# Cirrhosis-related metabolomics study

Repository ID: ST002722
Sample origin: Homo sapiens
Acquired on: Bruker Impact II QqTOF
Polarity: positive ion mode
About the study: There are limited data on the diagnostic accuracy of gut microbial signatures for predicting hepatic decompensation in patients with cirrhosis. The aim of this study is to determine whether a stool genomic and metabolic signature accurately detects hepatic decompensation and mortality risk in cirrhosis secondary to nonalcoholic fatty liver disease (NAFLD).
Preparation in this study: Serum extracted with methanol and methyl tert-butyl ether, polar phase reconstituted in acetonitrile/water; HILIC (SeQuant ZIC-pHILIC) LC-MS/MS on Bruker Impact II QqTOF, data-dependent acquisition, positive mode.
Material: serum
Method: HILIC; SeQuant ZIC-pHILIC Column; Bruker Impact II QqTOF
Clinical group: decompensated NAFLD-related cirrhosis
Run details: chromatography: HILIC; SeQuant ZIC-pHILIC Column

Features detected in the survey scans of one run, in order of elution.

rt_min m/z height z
1.46 572.367 5.5e2 -
1.46 274.150 1.1e3 -
1.46 345.176 1.0e3 -
1.46 362.242 6.2e2 -
1.46 253.201 6.0e2 -
1.46 314.182 5.5e2 -
1.46 407.301 4.9e2 -
1.49 143.076 1.6e3 -
1.49 574.385 1.1e3 -
1.49 626.415 5.2e2 -
1.50 602.415 1.5e3 1
1.50 410.274 1.1e3 -
1.50 780.537 8.6e2 -
1.52 340.186 8.9e2 -
1.52 600.407 6.3e2 -
1.56 618.412 6.2e2 -
1.56 114.095 7.5e2 -
1.56 462.261 6.8e2 -
1.71 838.712 2.2e3 1
1.71 942.227 1.3e3 2
1.71 821.182 1.2e3 1
1.71 413.095 6.0e2 -
1.72 616.139 2.0e3 -
1.72 736.188 1.2e3 -
1.92 573.081 2.4e3 -
1.97 549.062 2.7e3 -
1.97 508.869 2.7e3 -
1.97 621.777 2.6e3 3
2.02 656.136 2.2e3 -
2.07 811.572 2.6e3 -
2.07 704.833 2.6e3 3
2.07 598.422 2.5e3 -
2.07 842.596 2.5e3 -
2.07 806.903 2.2e3 3
2.11 767.874 2.6e3 3
2.11 853.601 2.5e3 -
2.11 841.589 2.4e3 -
2.11 812.236 2.4e3 -
2.11 787.221 2.3e3 3
2.11 821.085 2.3e3 -
2.16 860.603 2.5e3 -
2.16 754.530 2.5e3 -
2.16 868.608 2.5e3 -
2.16 797.224 2.5e3 3
2.16 734.846 2.4e3 -
2.16 783.214 2.3e3 3
2.21 777.880 2.6e3 3
2.21 856.599 2.1e3 -
2.26 456.326 2.7e3 -
2.26 417.256 2.7e3 -
2.26 581.406 2.7e3 -
2.26 326.229 2.4e3 -
2.26 770.048 2.4e3 -
2.26 854.589 2.2e3 -
2.26 798.564 2.2e3 -
2.26 770.299 1.7e3 -
2.31 221.160 2.6e3 -
2.31 657.463 2.4e3 -
2.31 824.835 2.1e3 -
2.31 788.311 2.1e3 -
2.31 784.806 1.9e3 -
2.31 672.478 1.9e3 -
2.31 825.084 1.5e3 -
2.36 398.282 2.7e3 -
2.36 745.526 2.5e3 -
2.36 803.566 2.5e3 -
2.36 752.034 2.0e3 -
2.36 781.055 1.9e3 -
2.36 806.822 1.8e3 -
2.36 759.288 1.6e3 -
2.36 762.793 1.4e3 -
2.41 716.509 2.2e3 -
2.41 736.476 2.2e3 -
2.41 766.796 1.7e3 -
2.41 534.365 1.6e3 -
2.41 777.800 1.5e3 -
2.41 865.112 1.5e3 -
2.41 719.115 1.4e3 -
2.46 692.455 2.5e3 -
2.46 489.317 2.4e3 -
2.46 117.096 2.3e3 -
2.46 147.107 2.2e3 -
2.46 722.118 2.0e3 -
2.46 475.300 1.8e3 -
2.46 745.134 1.7e3 -
2.46 730.723 1.5e3 -
2.46 724.718 1.4e3 -
2.46 770.794 1.4e3 -
2.46 712.913 1.3e3 -
2.51 652.421 2.5e3 -
2.51 179.112 2.0e3 -
2.51 759.941 1.8e3 -
2.51 736.723 1.8e3 -
2.51 755.790 1.7e3 -
2.51 748.137 1.6e3 -
2.51 710.506 1.5e3 -
2.51 753.741 1.5e3 -
2.51 727.722 1.4e3 -
2.51 710.308 1.4e3 -
2.51 745.278 1.3e3 -
